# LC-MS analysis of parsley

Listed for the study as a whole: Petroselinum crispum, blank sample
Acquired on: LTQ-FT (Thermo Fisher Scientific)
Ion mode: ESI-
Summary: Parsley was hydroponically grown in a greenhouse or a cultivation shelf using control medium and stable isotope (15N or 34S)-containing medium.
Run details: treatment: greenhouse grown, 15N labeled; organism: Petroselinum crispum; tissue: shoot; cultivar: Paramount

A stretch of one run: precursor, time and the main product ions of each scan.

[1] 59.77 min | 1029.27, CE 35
m/z	relative abundance [%]
986.05	100

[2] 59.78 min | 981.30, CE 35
m/z	relative abundance [%]
964.40	100
938.27	35
932.26	32
858.83	23
804.28	25
768.20	30
706.61	78
688.25	67
674.00	22
632.27	51
624.09	49
593.40	27
588.08	35
564.97	48
545.24	80
461.28	39
389.69	62
359.34	51

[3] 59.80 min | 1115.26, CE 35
m/z	relative abundance [%]
1070.86	18
1029.00	3
1027.09	100
985.14	3

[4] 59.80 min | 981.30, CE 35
m/z	relative abundance [%]
963.51	44
961.07	17
939.46	11
937.42	70
935.67	19
921.12	49
901.46	15
731.38	27
673.08	69
655.44	15
651.08	100
632.89	26
617.43	28
587.26	60
575.19	24
545.38	27
509.10	16
433.45	21
377.18	14
326.98	44

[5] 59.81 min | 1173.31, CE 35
m/z	relative abundance [%]
1129.20	100
1111.03	2
1087.06	3

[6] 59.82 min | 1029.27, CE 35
m/z	relative abundance [%]
986.11	100
985.38	16
821.91	3
291.00	2

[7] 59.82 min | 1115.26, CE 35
m/z	relative abundance [%]
1073.09	14
1072.41	10
1071.39	3
1030.98	4
1029.17	100
1028.32	27
1027.03	4
987.13	4

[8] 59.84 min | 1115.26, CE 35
m/z	relative abundance [%]
1070.89	16
1029.06	5
1027.16	100
985.11	3

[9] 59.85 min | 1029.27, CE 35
m/z	relative abundance [%]
986.16	100
985.53	14

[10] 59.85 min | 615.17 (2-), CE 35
m/z	relative abundance [%]
1067.39	3
761.10	21
717.23	9
593.29	3
584.24	8
571.05	9
564.20	7
553.83	2
553.11	11
543.27	8
542.23	12
529.15	11
528.51	4
513.08	17
511.29	3
509.16	11
471.09	100
469.19	77
451.19	14
427.27	27
425.10	8
389.23	3
367.12	5
349.18	6
325.17	9
307.17	15
291.13	5

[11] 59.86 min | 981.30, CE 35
m/z	relative abundance [%]
952.32	27
938.17	100
936.65	62
896.23	77
880.27	36
852.18	21
821.77	19
820.57	37
806.54	47
711.64	38
674.04	19
672.85	21
671.45	27
653.15	82
463.79	17

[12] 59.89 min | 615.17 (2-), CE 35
m/z	relative abundance [%]
1066.90	3
761.09	11
717.17	7
597.07	4
584.14	7
570.97	6
564.09	3
553.12	12
543.14	6
542.24	11
529.16	12
513.21	17
509.26	13
491.26	2
471.17	100
469.22	89
451.14	11
427.32	34
425.15	8
389.25	4
367.23	2
349.17	7
325.23	8
307.25	16
291.08	3

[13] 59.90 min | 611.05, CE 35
m/z	relative abundance [%]
525.00	100

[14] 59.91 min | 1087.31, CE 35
m/z	relative abundance [%]
1069.15	34
1043.16	18
1025.24	10
985.12	12
943.09	41
937.23	2
925.18	11
923.14	100
905.26	4
899.20	7
863.11	8
861.11	3
839.14	5
821.06	7
779.18	46
761.18	28
717.20	24
677.09	3
659.28	6
635.20	13
617.00	29
615.21	4
573.26	3
547.02	3
471.15	4
469.12	19
453.14	6
451.22	6
448.93	3
446.70	4
407.18	3
351.09	4
326.98	6
325.20	2
309.11	4
306.95	2

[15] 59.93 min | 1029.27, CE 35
m/z	relative abundance [%]
985.17	100
943.20	3
821.21	3

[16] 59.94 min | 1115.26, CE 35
m/z	relative abundance [%]
1071.92	24
1030.04	5
1028.19	100
1027.26	20
986.17	2

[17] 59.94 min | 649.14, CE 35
m/z	relative abundance [%]
631.20	13
613.19	3
611.18	2
605.20	100
586.21	2
584.91	2
577.23	3
572.15	2
563.19	3
561.97	3
547.11	3
491.18	2
373.29	3
275.07	10

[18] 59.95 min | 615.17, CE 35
m/z	relative abundance [%]
593.44	3
584.34	11
572.00	2
571.25	9
564.22	5
553.28	10
543.27	14
542.20	12
529.14	18
513.14	15
509.24	7
471.13	100
469.23	81
451.25	12
427.17	35
425.05	5
409.18	3
407.15	3
389.21	3
380.19	3
367.22	5
349.15	6
325.09	14
307.18	13
291.02	4

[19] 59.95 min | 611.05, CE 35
m/z	relative abundance [%]
587.09	3
524.99	100

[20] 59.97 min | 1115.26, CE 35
m/z	relative abundance [%]
1071.92	26
1029.97	6
1028.15	100
1027.47	20
986.15	4

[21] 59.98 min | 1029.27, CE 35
m/z	relative abundance [%]
985.21	100

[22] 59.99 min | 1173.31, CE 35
m/z	relative abundance [%]
1130.18	100
1129.52	11
1088.20	2
966.16	3

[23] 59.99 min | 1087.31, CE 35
m/z	relative abundance [%]
1069.12	36
1050.92	3
1043.20	6
1025.47	2
1024.76	4
1007.32	2
985.19	12
967.20	3
943.20	41
942.54	2
925.29	9
923.20	100
899.17	6
821.20	9
779.23	45
761.22	16
719.32	4
717.26	27
673.18	2
659.15	4
648.94	2
635.05	8
617.07	29
615.13	6
591.07	3
547.22	2
471.09	5
469.21	36
453.32	4
450.75	7
405.20	2
401.25	2
327.28	7
325.22	9
309.19	2

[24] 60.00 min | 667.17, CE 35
m/z	relative abundance [%]
652.16	10
649.42	7
639.26	7
637.43	8
634.71	8
623.28	12
607.28	4
605.48	6
505.27	11
487.49	4
469.36	4
461.27	9
429.07	12
367.15	4
357.26	4
353.18	36
341.16	6
338.01	4
327.08	11
313.06	13
299.13	100
298.08	86
297.01	5
285.16	62
284.09	92
283.05	50
271.03	11
269.04	12
257.05	10
256.10	6
255.07	35
227.02	5
223.05	4
211.07	4
209.10	5
190.96	6

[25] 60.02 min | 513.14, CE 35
m/z	relative abundance [%]
469.13	28
409.27	5
367.17	65
349.10	100
307.24	2
162.99	55

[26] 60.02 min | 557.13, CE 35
m/z	relative abundance [%]
513.10	100

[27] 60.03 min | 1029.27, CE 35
m/z	relative abundance [%]
985.07	100

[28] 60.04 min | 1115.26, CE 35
m/z	relative abundance [%]
1072.00	22
1071.05	10
1030.05	5
1028.14	100
1027.14	41

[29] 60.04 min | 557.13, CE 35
m/z	relative abundance [%]
535.23	3
527.42	2
514.13	51
513.13	100
471.22	2

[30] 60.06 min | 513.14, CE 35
m/z	relative abundance [%]
469.16	26
409.25	8
367.20	59
349.13	100
163.14	49

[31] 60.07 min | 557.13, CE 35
m/z	relative abundance [%]
513.09	100

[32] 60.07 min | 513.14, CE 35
m/z	relative abundance [%]
492.35	3
491.67	4
470.19	32
469.17	16
410.33	16
409.23	9
368.17	48
367.02	51
350.18	82
349.15	100
307.11	2
292.37	2
291.24	4
211.10	5
164.00	26
162.95	66

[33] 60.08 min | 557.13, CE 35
m/z	relative abundance [%]
539.18	2
535.73	2
527.29	4
514.23	72
513.15	100

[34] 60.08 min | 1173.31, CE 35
m/z	relative abundance [%]
1130.19	100
1129.40	8
1112.31	5
1088.40	4
718.55	2

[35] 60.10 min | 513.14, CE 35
m/z	relative abundance [%]
469.16	40
409.17	18
367.13	57
349.14	100
307.14	4
291.20	3
289.15	3
211.19	2
162.98	58

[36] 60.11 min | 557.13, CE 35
m/z	relative abundance [%]
513.11	100

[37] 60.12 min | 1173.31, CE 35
m/z	relative abundance [%]
1130.28	100
1129.63	26
1112.08	2
1088.08	3
966.20	2
762.09	3

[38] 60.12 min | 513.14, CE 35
m/z	relative abundance [%]
495.42	7
492.09	10
470.24	54
469.28	17
410.20	31
409.09	10
368.20	55
367.10	38
350.15	100
349.18	77
347.36	3
292.23	2
291.25	5
229.10	3
219.09	2
212.18	3
211.03	6
164.04	20
162.96	48

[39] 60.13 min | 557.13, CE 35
m/z	relative abundance [%]
539.32	3
535.32	7
514.19	87
513.16	100

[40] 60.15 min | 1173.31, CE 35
m/z	relative abundance [%]
1129.11	100
1087.14	2
985.00	3
965.06	2
